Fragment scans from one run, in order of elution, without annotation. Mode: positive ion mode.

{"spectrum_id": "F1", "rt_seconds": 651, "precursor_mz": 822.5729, "mass_to_charge": [115.079,157.124,226.944,313.199,315.203,438.287,467.822,679.471,737.510,786.559,795.571,803.890,815.258,819.485,819.593,819.897,820.240,820.565,820.800,820.922,821.070,822.570], "i": [51,35,47,38,62,52,39,48,40,35,44,37,38,35,33,119,53,256,39,131,90,999]}

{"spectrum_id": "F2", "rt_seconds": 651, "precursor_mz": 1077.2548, "mass_to_charge": [166.819,282.205,459.328,621.425,709.508,737.495,758.489,771.037,796.536,892.428,911.654,912.606,1046.701,1053.660,1073.192,1073.755,1074.287,1074.780,1075.193,1075.293,1075.729,1077.248], "i": [31,39,34,31,45,39,35,38,30,43,35,35,40,36,50,57,188,154,48,101,430,999]}

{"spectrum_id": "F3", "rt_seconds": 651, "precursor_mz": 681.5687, "mass_to_charge": [87.045,155.126,215.147,252.264,282.277,337.105,338.109,365.137,366.141,367.143,440.213,495.276,611.018,615.591,632.432,677.373,678.421,678.600,679.409,679.461,679.492,681.566], "i": [29,20,18,27,19,269,124,682,173,30,20,22,20,20,26,20,46,23,26,26,22,999]}

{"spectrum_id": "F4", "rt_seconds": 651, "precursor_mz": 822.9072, "mass_to_charge": [101.094,117.091,175.130,197.115,215.173,612.928,670.968,679.467,749.017,815.227,819.589,819.699,819.889,819.950,820.236,820.369,820.460,820.580,820.923,821.059,821.254,822.905], "i": [47,56,40,37,41,33,42,35,35,46,49,57,89,34,120,44,45,215,306,62,253,999]}

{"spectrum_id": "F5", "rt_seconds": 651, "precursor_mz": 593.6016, "mass_to_charge": [111.119,118.971,253.093,282.279,286.332,301.125,309.330,310.314,311.313,327.342,328.339,348.976,388.240,388.854,517.328,590.086,590.405,590.728,591.258,591.379,591.997,593.606], "i": [47,41,37,82,49,34,153,999,381,239,70,33,32,32,37,83,45,77,37,87,55,507]}

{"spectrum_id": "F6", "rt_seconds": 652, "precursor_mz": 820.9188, "mass_to_charge": [87.044,215.151,306.206,380.252,387.234,467.321,496.332,583.391,603.404,612.430,621.416,679.465,680.474,737.502,757.531,795.547,817.064,818.587,818.646,819.069,819.168,820.927], "i": [560,541,560,635,523,682,887,663,495,523,803,644,551,523,579,625,569,495,532,691,476,999]}

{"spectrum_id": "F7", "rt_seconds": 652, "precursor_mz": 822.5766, "mass_to_charge": [87.047,99.080,101.095,117.089,157.119,325.219,365.227,467.316,496.346,615.580,726.165,737.513,795.555,803.544,818.579,819.593,819.880,820.241,820.581,820.917,821.070,822.572], "i": [33,27,32,26,40,45,25,32,26,31,38,26,35,40,32,46,30,79,171,215,51,999]}

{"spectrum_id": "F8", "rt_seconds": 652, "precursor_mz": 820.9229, "mass_to_charge": [115.074,117.091,157.124,192.077,233.172,305.873,325.219,363.918,380.250,525.354,583.402,612.931,679.469,680.466,737.495,738.519,763.508,795.532,815.571,818.578,819.279,820.917], "i": [271,228,306,194,197,279,221,426,236,190,283,225,349,259,267,201,221,344,275,399,375,999]}

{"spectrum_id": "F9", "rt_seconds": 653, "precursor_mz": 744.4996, "mass_to_charge": [87.043,261.188,287.185,301.177,309.281,337.088,401.231,403.247,658.564,673.643,676.613,725.498,725.837,726.423,740.594,741.557,741.755,742.004,742.538,742.581,742.851,744.499], "i": [215,94,90,94,134,80,112,102,86,90,104,305,291,82,150,150,82,82,187,283,293,999]}

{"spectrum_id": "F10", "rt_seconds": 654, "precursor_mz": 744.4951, "mass_to_charge": [81.031,87.045,229.147,258.163,315.205,319.212,365.138,423.260,676.595,677.579,678.632,725.503,725.842,726.170,726.506,741.202,741.535,742.517,742.604,742.848,742.989,744.499], "i": [58,204,51,94,49,45,47,46,68,45,50,221,110,159,54,56,122,318,94,328,71,999]}

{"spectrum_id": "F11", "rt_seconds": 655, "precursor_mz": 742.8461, "mass_to_charge": [87.042,99.081,200.082,200.124,233.176,274.871,295.857,309.276,417.243,672.622,675.016,676.591,705.802,725.489,739.523,739.612,740.539,740.596,740.860,741.017,741.211,742.850], "i": [298,135,127,194,127,135,127,148,153,197,127,153,135,274,199,544,137,326,326,132,140,999]}

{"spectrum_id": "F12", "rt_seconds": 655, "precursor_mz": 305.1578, "mass_to_charge": [90.981,91.056,135.119,136.111,163.074,170.963,182.121,190.957,236.981,244.029,303.135,305.160], "i": [40,54,50,40,54,27,28,27,28,39,79,999]}

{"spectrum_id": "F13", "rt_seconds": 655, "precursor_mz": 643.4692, "mass_to_charge": [157.124,191.180,197.118,229.009,233.076,264.267,334.208,337.093,337.120,339.242,380.265,408.156,573.541,575.083,588.559,624.457,640.418,640.919,641.422,641.624,641.916,643.471], "i": [98,173,92,95,394,95,116,128,125,92,104,92,110,101,104,113,498,680,528,119,158,999]}

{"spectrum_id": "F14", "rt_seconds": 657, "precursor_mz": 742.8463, "mass_to_charge": [87.044,117.090,145.088,175.128,200.120,203.129,229.144,293.223,295.860,296.205,302.210,401.233,645.451,672.630,739.007,739.606,740.262,740.513,740.612,740.859,741.201,742.850], "i": [910,187,254,205,377,131,199,109,121,111,107,139,111,185,211,213,157,127,308,264,201,999]}

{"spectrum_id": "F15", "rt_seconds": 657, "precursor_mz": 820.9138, "mass_to_charge": [87.044,117.092,186.121,264.180,360.252,389.253,441.308,448.293,496.328,505.337,525.850,563.377,583.401,621.432,679.460,737.502,785.510,817.209,817.637,818.928,819.289,820.918], "i": [176,170,139,136,155,210,145,141,271,143,155,174,178,160,185,139,160,143,134,170,155,999]}

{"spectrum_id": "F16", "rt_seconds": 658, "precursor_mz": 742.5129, "mass_to_charge": [87.045,117.090,203.128,229.145,257.847,258.155,305.873,313.189,401.229,402.227,421.902,457.293,643.146,671.759,725.500,739.510,739.602,740.603,740.864,742.515], "i": [999,205,187,279,237,180,233,173,667,166,166,201,201,177,177,275,621,191,314,805]}

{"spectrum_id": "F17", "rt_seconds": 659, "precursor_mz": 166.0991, "mass_to_charge": [124.087,125.076,139.113,148.088,150.054,166.097], "i": [790,63,35,54,33,999]}

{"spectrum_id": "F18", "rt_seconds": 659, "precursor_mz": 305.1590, "mass_to_charge": [80.947,88.075,91.055,113.059,212.246,257.000,302.878,303.130,305.157], "i": [15,17,23,23,67,18,29,23,999]}

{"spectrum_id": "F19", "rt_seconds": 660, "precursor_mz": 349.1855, "mass_to_charge": [93.031,151.096,156.091,242.162,312.219,314.168,332.979,346.220,347.086,347.184,347.208,349.183], "i": [37,40,28,42,42,35,28,27,50,33,28,999]}

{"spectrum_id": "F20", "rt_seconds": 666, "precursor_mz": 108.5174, "mass_to_charge": [77.993,86.005,87.004,90.928,90.943,91.905,95.010,96.008,97.008,97.946,98.014,98.948,99.948], "i": [82,166,999,49,42,54,98,849,49,40,218,38,213]}

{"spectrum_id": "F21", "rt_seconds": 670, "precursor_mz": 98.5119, "mass_to_charge": [74.953,77.999,79.000,79.020,80.975,86.007,87.004,88.003,88.953,89.002,89.961,90.947,92.001,95.012,96.009,97.009], "i": [54,104,34,36,34,35,793,34,34,35,47,107,33,34,999,142]}

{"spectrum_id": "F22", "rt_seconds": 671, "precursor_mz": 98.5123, "mass_to_charge": [77.997,86.007,87.004,88.005,90.948,95.011,96.009,97.010], "i": [41,45,847,28,92,81,999,37]}

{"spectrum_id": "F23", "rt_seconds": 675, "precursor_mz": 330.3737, "mass_to_charge": [105.033,149.059,226.892,227.901,250.878,264.868,268.889,268.928,281.843,282.074,282.885,286.219,286.897,291.903,295.837,302.905,304.370,305.864,306.211,306.864,306.908,314.874], "i": [123,999,47,53,61,84,166,51,51,95,183,47,137,66,53,63,62,58,47,80,71,78]}

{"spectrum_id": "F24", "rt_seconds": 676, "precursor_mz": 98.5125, "mass_to_charge": [74.954,87.003,90.951,92.984,95.014,95.924,96.009,96.089,96.134,97.010], "i": [47,913,51,43,66,45,999,68,78,129]}

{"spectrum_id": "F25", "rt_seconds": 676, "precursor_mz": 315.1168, "mass_to_charge": [105.033,149.060,150.064,151.069,278.879,283.897,287.895], "i": [112,999,122,26,29,21,25]}

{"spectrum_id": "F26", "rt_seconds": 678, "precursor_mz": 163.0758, "mass_to_charge": [77.038,84.960,86.095,92.055,105.032,115.941,115.960,116.969,118.998,128.847,135.115,139.982,141.924,143.974,151.068,151.984,153.949,154.989,156.959,159.974,163.074], "i": [46,115,51,42,144,51,51,73,53,57,51,150,46,38,53,49,35,49,69,93,999]}

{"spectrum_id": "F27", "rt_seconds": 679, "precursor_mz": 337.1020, "mass_to_charge": [85.100,98.985,200.118,235.165,248.899,250.876,278.887,279.885,294.824,296.875,300.937,312.006,312.839,314.879,317.684,320.873,328.864,330.847,331.867,332.858,335.365,337.105], "i": [15,33,13,19,17,39,13,24,27,25,16,17,62,43,17,22,16,232,23,27,16,999]}

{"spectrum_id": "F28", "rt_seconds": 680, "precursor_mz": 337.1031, "mass_to_charge": [98.983,105.040,178.120,180.907,232.876,250.886,268.895,274.861,288.912,293.870,294.828,297.903,305.994,311.052,312.836,314.386,314.874,315.007,318.859,330.846,332.846,337.104], "i": [64,19,15,20,20,60,25,17,15,15,24,15,18,21,77,21,29,15,15,242,30,999]}

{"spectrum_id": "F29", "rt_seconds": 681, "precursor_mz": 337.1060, "mass_to_charge": [98.985,155.039,208.864,226.874,232.900,250.881,252.880,286.888,291.872,295.883,296.361,304.990,307.131,308.906,311.816,312.833,314.883,322.830,328.363,330.843,332.854,337.104], "i": [41,12,9,9,9,12,11,13,10,14,11,10,11,18,13,48,13,14,16,146,23,999]}

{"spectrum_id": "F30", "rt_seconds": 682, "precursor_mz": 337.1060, "mass_to_charge": [98.984,250.878,260.874,266.872,267.922,275.876,291.122,292.879,292.974,294.833,295.875,296.873,300.868,305.861,312.063,312.835,314.874,316.883,320.907,321.358,330.847,337.104], "i": [48,25,12,24,12,16,11,15,11,15,13,13,33,11,11,33,15,11,15,14,138,999]}

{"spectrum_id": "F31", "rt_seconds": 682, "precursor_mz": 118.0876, "mass_to_charge": [76.932,94.942,113.007,118.087], "i": [148,114,89,999]}

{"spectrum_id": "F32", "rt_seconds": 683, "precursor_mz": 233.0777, "mass_to_charge": [81.036,105.033,115.094,170.919,178.917,182.078,186.918,188.922,193.021,193.926,201.932,205.958,206.936,209.945,210.934,211.940,214.976,225.923,228.959,229.950,230.075,233.075], "i": [77,226,83,123,163,93,83,113,113,127,83,93,133,83,87,639,90,97,110,80,120,999]}

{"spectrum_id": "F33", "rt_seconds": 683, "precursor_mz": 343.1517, "mass_to_charge": [105.034,107.040,120.969,127.070,141.000,163.039,163.076,164.080,165.078,180.901,208.871,241.850,269.856,282.872,286.880,299.094,304.869,306.852,317.385,329.883,332.891,339.893], "i": [191,33,47,33,34,41,999,237,43,33,35,37,41,34,52,32,33,30,41,48,32,47]}

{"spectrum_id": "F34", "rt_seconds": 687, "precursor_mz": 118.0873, "mass_to_charge": [76.933,91.051,94.937,102.925,118.086], "i": [42,42,118,53,999]}

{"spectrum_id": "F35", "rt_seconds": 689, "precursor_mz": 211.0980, "mass_to_charge": [105.032,116.945,117.972,123.044,149.061,150.061,150.949,151.068,151.085,163.011,170.882,170.905,172.947,174.070,175.927,180.906,193.932,195.112,197.016,205.121], "i": [730,70,97,70,999,54,67,103,106,67,67,64,100,88,115,76,54,179,88,73]}

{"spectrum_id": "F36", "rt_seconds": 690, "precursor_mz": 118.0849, "mass_to_charge": [94.944,113.020,113.964,118.086], "i": [43,60,68,999]}

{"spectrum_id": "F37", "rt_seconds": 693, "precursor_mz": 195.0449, "mass_to_charge": [98.982,105.015,107.089,114.951,131.949,133.087,142.967,149.959,152.902,153.936,154.941,155.978,162.996,166.991,170.913,172.952,172.978,177.081,177.105,188.925,190.912,190.958], "i": [343,203,289,289,312,234,203,140,133,211,234,172,234,180,523,476,468,351,219,999,172,258]}

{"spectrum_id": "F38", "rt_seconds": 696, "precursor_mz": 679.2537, "mass_to_charge": [105.035,108.128,142.950,238.042,244.761,288.827,323.824,333.289,337.106,338.105,338.129,354.856,365.135,366.144,404.971,444.684,445.691,529.650,534.357,610.098,622.216,632.803], "i": [246,123,75,92,89,106,127,106,517,99,103,86,999,387,82,99,86,68,89,103,86,92]}

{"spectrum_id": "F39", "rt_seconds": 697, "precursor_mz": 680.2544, "mass_to_charge": [95.084,105.037,243.101,246.980,337.102,365.133,366.138,375.242,407.819,445.787,475.745,483.167,484.739,520.455,538.755,542.304,552.733,592.099,634.790,638.885,643.339,654.531], "i": [108,79,69,79,556,999,457,82,72,66,76,82,79,76,72,66,181,76,82,66,72,69]}

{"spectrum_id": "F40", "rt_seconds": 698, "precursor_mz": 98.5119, "mass_to_charge": [80.972,87.004,88.020,95.009,96.008,97.009], "i": [48,999,62,50,463,125]}

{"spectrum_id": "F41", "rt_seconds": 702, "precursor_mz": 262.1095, "mass_to_charge": [105.027,118.919,121.097,150.975,164.926,170.940,195.057,196.008,197.997,203.059,216.967,219.935,219.957,230.854,230.916,238.931,239.266,239.939], "i": [571,514,657,571,628,514,571,685,828,685,771,771,714,571,628,742,999,599]}

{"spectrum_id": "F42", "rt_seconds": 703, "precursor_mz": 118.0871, "mass_to_charge": [83.049,104.017,104.937,118.086], "i": [60,68,46,999]}

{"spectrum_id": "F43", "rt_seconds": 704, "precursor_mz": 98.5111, "mass_to_charge": [86.980,87.003,88.002,95.991,96.013,97.006], "i": [369,999,404,393,512,357]}

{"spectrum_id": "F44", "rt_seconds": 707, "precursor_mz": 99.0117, "mass_to_charge": [87.004,88.004,96.009,97.009,99.012], "i": [999,240,697,240,280]}

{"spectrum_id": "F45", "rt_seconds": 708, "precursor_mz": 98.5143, "mass_to_charge": [87.003,96.008,97.007], "i": [999,651,157]}

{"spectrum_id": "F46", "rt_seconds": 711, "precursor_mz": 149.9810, "mass_to_charge": [105.033,106.036,122.021,131.932,131.971,136.993,143.102,144.981,145.002], "i": [999,149,155,94,121,177,105,303,127]}

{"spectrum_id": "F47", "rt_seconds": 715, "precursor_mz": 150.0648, "mass_to_charge": [105.034,106.034,132.003,140.954,150.062], "i": [999,140,140,82,846]}

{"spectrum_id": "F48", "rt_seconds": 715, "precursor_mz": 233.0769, "mass_to_charge": [100.994,102.945,148.989,159.965,167.860,180.020,181.086,188.921,188.978,193.930,202.934,209.062,209.946,211.940,216.900,218.070,221.936,231.099,233.078], "i": [70,38,32,52,38,46,42,88,52,68,58,108,40,144,60,48,56,50,999]}

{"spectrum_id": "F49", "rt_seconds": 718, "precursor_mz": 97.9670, "mass_to_charge": [87.002,90.528,96.008,96.106], "i": [999,200,787,505]}

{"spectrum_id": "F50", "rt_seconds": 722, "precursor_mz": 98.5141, "mass_to_charge": [87.003,88.004,96.009], "i": [999,173,770]}

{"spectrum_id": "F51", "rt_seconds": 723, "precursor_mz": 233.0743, "mass_to_charge": [105.035,123.970,146.988,150.984,160.978,170.918,170.937,182.916,188.921,191.058,191.940,193.932,197.012,200.958,204.945,204.967,208.891,209.067,209.944,211.944,228.891,229.956], "i": [999,231,189,242,200,263,294,326,315,189,200,189,547,326,221,189,252,883,263,336,357,273]}

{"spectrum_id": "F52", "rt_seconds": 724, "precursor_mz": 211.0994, "mass_to_charge": [89.059,105.033,135.117,139.979,149.060,149.943,153.098,164.928,169.934,175.102,180.912,186.960,188.923,193.073,193.157,195.146,206.032,206.937], "i": [41,417,55,39,999,43,98,47,37,35,33,43,47,51,59,47,53,33]}

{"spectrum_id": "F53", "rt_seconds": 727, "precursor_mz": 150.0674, "mass_to_charge": [93.068,96.058,105.033,106.038,106.072,107.090,122.016,128.025,140.949], "i": [102,190,999,312,92,82,185,149,123]}

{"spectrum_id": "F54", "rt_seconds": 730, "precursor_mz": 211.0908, "mass_to_charge": [99.078,105.032,106.034,132.120,139.017,143.006,143.995,149.060,152.952,153.096,168.917,177.027,186.971,188.904,188.923,192.137,193.122], "i": [49,530,110,29,35,60,44,999,40,42,55,62,46,57,77,48,103]}

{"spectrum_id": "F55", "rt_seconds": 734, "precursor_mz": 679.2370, "mass_to_charge": [105.036,149.059,233.080,299.003,325.257,336.680,337.101,337.905,338.109,347.334,365.139,366.144,367.141,422.766,444.846,527.604,527.719,548.193,593.813,597.310,637.577,651.707], "i": [147,52,49,49,60,92,763,63,207,66,999,213,52,49,63,78,95,49,66,49,63,60]}

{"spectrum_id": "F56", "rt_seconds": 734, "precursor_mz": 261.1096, "mass_to_charge": [153.983,154.940,177.955,233.920,236.002,237.029,243.034,261.112], "i": [91,68,55,81,68,55,163,999]}

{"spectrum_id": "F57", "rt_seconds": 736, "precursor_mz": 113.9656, "mass_to_charge": [90.948,97.030,98.946,100.944,106.961,108.960,109.960,113.963], "i": [617,47,24,68,27,142,29,999]}

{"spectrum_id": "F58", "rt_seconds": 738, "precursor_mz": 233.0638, "mass_to_charge": [105.035,172.998,188.929,193.932,197.011,208.984,209.941,211.942,215.022,226.877,229.908], "i": [999,164,328,133,133,156,180,773,219,328,164]}

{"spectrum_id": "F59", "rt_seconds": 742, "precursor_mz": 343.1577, "mass_to_charge": [105.015,105.034,163.011,163.075,164.056,164.077,172.950,212.986,224.836,234.010,234.087,238.998,242.928,244.941,246.858,262.135,284.037,298.903,300.849,314.872,314.990,324.856], "i": [49,305,42,999,26,167,58,32,42,38,28,26,28,39,25,32,51,26,34,36,33,41]}

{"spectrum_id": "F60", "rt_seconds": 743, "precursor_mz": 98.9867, "mass_to_charge": [80.968,87.003,96.011,98.984], "i": [42,425,218,999]}

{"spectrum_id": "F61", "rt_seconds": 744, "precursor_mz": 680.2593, "mass_to_charge": [105.036,337.107,338.057,338.102,353.212,364.098,365.136,366.134,470.061,472.727,480.950,530.954,533.400,534.905,568.709,594.658,605.445,622.233,623.698,627.025,645.739,661.140], "i": [74,366,34,43,38,45,999,114,35,34,45,43,38,43,35,53,45,46,34,56,35,38]}

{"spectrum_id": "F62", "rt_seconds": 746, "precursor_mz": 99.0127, "mass_to_charge": [87.005,90.948,96.009,97.006], "i": [999,343,890,406]}

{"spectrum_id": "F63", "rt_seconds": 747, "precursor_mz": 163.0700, "mass_to_charge": [105.013,105.032,106.040,117.982,132.045,139.945,139.982,146.931], "i": [130,999,143,125,157,97,259,148]}

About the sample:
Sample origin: Homo sapiens
MS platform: maXis
Sample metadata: material: feces
Title: Danone fermentation study
Keywords: fecal, fermentation, fermented foods
